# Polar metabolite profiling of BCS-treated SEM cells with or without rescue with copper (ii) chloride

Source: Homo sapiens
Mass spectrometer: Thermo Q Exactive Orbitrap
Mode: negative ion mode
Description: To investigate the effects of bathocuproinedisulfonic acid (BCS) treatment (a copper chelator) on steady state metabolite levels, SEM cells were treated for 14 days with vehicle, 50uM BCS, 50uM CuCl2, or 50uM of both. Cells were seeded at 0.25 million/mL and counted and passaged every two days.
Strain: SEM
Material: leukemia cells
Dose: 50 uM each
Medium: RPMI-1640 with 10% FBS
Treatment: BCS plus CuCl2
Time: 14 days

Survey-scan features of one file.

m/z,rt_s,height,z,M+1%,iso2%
94.981,12,4.2e6,-,-,-
75.009,13,9.9e6,-,-,-
135.945,13,3.0e6,-,-,-
75.009,17,9.7e6,-,-,-
94.981,17,4.3e6,-,-,-
75.009,24,9.6e6,-,-,-
135.945,24,2.9e6,1,3,-
75.009,35,9.2e6,-,-,-
75.009,43,9.2e6,-,-,-
94.981,48,4.4e6,-,-,-
75.009,52,9.3e6,-,-,-
75.009,56,9.1e6,-,-,-
75.009,68,8.7e6,-,-,-
94.981,71,4.7e6,-,-,-
75.009,74,8.8e6,-,-,-
75.009,78,8.6e6,-,-,-
94.981,82,4.7e6,-,-,-
75.009,98,8.1e6,-,-,-
885.556,104,9.2e6,1,52,-
834.533,104,3.2e6,1,68,-
836.551,104,2.5e6,1,42,25
339.200,106,2.7e6,1,20,-
311.169,106,1.5e7,1,20,-
325.185,106,1.1e7,1,18,5
75.009,106,9.0e6,-,-,-
788.551,106,6.8e6,1,52,18
654.305,106,5.9e6,1,33,5
298.943,106,2.4e6,-,-,-
283.264,107,1.3e7,-,-,-
297.153,107,7.8e6,1,19,6
284.259,107,2.7e6,-,-,-
284.268,109,2.3e6,-,-,-
255.233,110,1.8e7,1,21,-
153.997,110,8.8e7,1,7,4
306.985,110,4.4e7,1,12,9
349.009,110,8.6e6,1,20,8
347.035,110,7.7e6,1,17,-
276.987,110,4.2e6,1,16,6
180.013,110,3.8e6,-,-,-
260.992,110,2.8e6,-,-,-
259.984,110,2.3e6,-,-,-
391.024,110,2.2e6,1,19,-
422.996,111,5.7e8,1,20,8
379.007,111,5.3e8,1,17,8
226.018,111,1.3e8,1,9,5
333.014,111,6.2e7,1,16,14
242.013,111,4.7e7,1,11,5
350.975,111,3.7e7,1,13,9
332.006,111,1.0e7,-,-,-
847.007,112,4.1e7,1,41,25
454.968,112,8.5e6,1,21,14
152.989,112,8.2e6,-,-,-
364.987,112,7.0e6,-,-,-
169.992,112,6.2e6,-,-,-
275.979,112,3.2e6,-,-,-
408.981,113,4.9e6,1,21,25
820.576,113,3.8e6,1,51,-
274.003,114,6.7e6,1,11,-
293.176,114,5.7e6,1,17,-
423.044,114,2.2e6,-,-,-
374.245,115,8.3e6,1,21,-
846.594,115,2.6e6,1,46,-
309.171,116,2.4e6,-,-,-
75.009,116,8.8e6,-,-,-
547.962,119,1.8e7,1,26,41
157.123,122,1.5e7,1,9,-
346.051,122,6.2e6,1,16,4
171.139,122,6.2e6,1,12,-
302.061,122,2.9e6,1,14,4
212.012,123,2.3e6,1,9,33
333.092,125,9.1e6,1,18,3
315.197,125,2.7e6,1,22,-
289.102,125,2.5e6,1,16,4
192.049,125,1.2e7,1,10,4
165.041,125,1.1e7,1,4,9
143.108,126,1.0e7,1,9,-
373.130,127,5.4e6,1,23,3
242.176,131,7.6e6,1,14,1
129.092,132,1.2e7,1,7,-
94.981,132,5.0e6,-,-,-
457.054,134,3.7e6,1,24,8
208.008,134,2.3e6,1,10,-
153.023,135,2.9e6,-,-,-
155.986,140,5.1e7,1,7,33
115.076,140,2.2e7,1,7,-
199.976,140,1.3e7,1,8,32
129.056,140,7.8e6,1,5,-
141.983,140,7.0e6,1,7,33
161.036,140,6.9e6,1,9,2
125.988,140,5.0e6,1,6,41
312.996,140,3.9e6,1,15,9
165.067,140,3.5e6,1,9,-
151.051,140,2.7e6,-,-,-
515.981,141,4.1e6,1,23,11
237.052,141,3.2e6,1,10,22
259.031,141,7.9e7,2,29,-
135.056,141,4.5e7,1,8,-
75.009,141,8.7e6,-,-,-
519.069,141,5.8e6,1,33,10
260.029,141,5.7e6,2,32,-
121.041,141,2.6e6,-,-,-
394.966,147,9.4e6,1,17,9
75.009,152,8.7e6,-,-,-
91.022,159,3.5e6,1,2,3
178.992,161,4.8e6,-,-,-
94.981,164,5.2e6,-,-,-
170.002,165,1.6e7,1,8,33
148.994,165,2.7e6,-,-,-
232.988,167,3.7e6,1,6,5
261.937,167,2.2e6,1,7,-
260.029,170,2.6e6,-,-,-
195.030,173,3.1e6,1,12,-
227.020,174,3.2e6,1,9,1
121.029,176,4.3e6,1,6,-
254.067,177,2.5e6,1,12,1
83.014,186,5.9e6,1,4,-
111.009,188,4.3e7,1,6,1
75.009,188,8.5e6,-,-,-
94.981,188,5.3e6,-,-,-
126.968,194,2.3e6,-,-,-
151.040,194,2.2e6,1,11,-
94.981,196,5.7e6,-,-,-
410.960,198,9.5e6,1,16,9
124.991,199,3.6e6,-,-,-
75.009,202,8.9e6,-,-,-
111.009,202,4.0e6,-,-,-
123.009,204,2.3e6,-,-,-
381.970,205,3.6e6,-,-,-
458.909,206,3.4e7,1,17,-
138.986,211,7.9e6,-,-,-
94.980,211,5.7e6,-,-,-
429.936,213,8.3e6,-,-,-
460.905,213,5.9e6,-,-,-
854.889,213,5.6e6,1,30,29
426.913,213,2.6e6,-,-,-
122.991,214,1.1e7,-,-,-
426.937,216,3.6e8,1,18,13
129.019,216,5.3e6,-,-,-
365.975,216,5.0e6,1,17,11
124.994,216,4.3e6,-,-,-
126.968,217,1.4e7,-,-,-
75.009,217,8.0e6,-,-,-
338.958,218,1.6e7,1,15,2
122.991,218,1.6e7,-,-,-
292.964,218,1.4e7,-,-,-
153.007,218,2.2e6,-,-,-
184.961,220,7.3e7,-,-,-
126.968,221,1.5e7,-,-,-
123.009,221,4.5e6,-,-,-
114.968,221,2.6e6,-,-,-
822.914,223,1.0e7,1,39,33
291.957,223,3.0e6,-,-,-
154.963,224,3.9e7,-,-,-
186.957,224,6.7e6,-,-,-
151.981,224,3.2e6,-,-,-
228.951,226,1.8e7,-,-,-
382.947,226,4.1e6,-,-,-
289.953,227,3.6e6,-,-,-
136.004,227,3.9e6,-,-,-
117.019,229,2.8e6,-,-,-
155.966,229,2.5e6,-,-,-
185.964,230,5.7e6,-,-,-
87.885,230,5.0e6,-,-,-
170.958,230,3.7e6,-,-,-
138.020,232,1.6e7,-,-,-
139.989,232,1.0e7,-,-,-
142.963,232,7.3e6,-,-,-
122.991,233,3.5e7,-,-,-
153.992,235,8.9e6,-,-,-
277.991,236,2.3e6,-,-,-
126.968,236,1.5e7,-,-,-
122.991,237,3.8e7,-,-,-
395.000,239,4.0e6,-,-,-
398.966,239,3.1e6,-,-,-
197.977,239,2.8e6,-,-,-
156.959,240,4.1e6,-,-,-
122.991,242,4.0e7,-,-,-
87.997,242,2.7e6,-,-,-
140.982,243,1.4e7,-,-,-
139.989,245,1.9e7,1,8,-
111.009,245,5.5e6,-,-,-
395.183,245,2.9e6,-,-,-
202.987,245,2.7e6,-,-,-
124.994,246,1.2e7,-,-,-
205.974,249,2.5e6,-,-,-
230.946,249,2.3e6,-,-,-
110.991,252,6.6e7,-,-,-
170.991,252,2.3e6,-,-,-
258.087,253,4.6e6,-,-,-
151.981,253,8.0e6,-,-,-
261.974,253,3.1e6,-,-,-
138.991,253,2.7e6,-,-,-
153.988,253,2.6e6,-,-,-
164.018,253,2.6e6,-,-,-
198.002,253,2.3e6,-,-,-
140.982,255,2.0e7,-,-,-
167.005,256,2.9e6,-,-,-
120.999,256,2.3e6,-,-,-
139.989,258,2.6e7,-,-,-
257.875,258,6.3e6,-,-,-
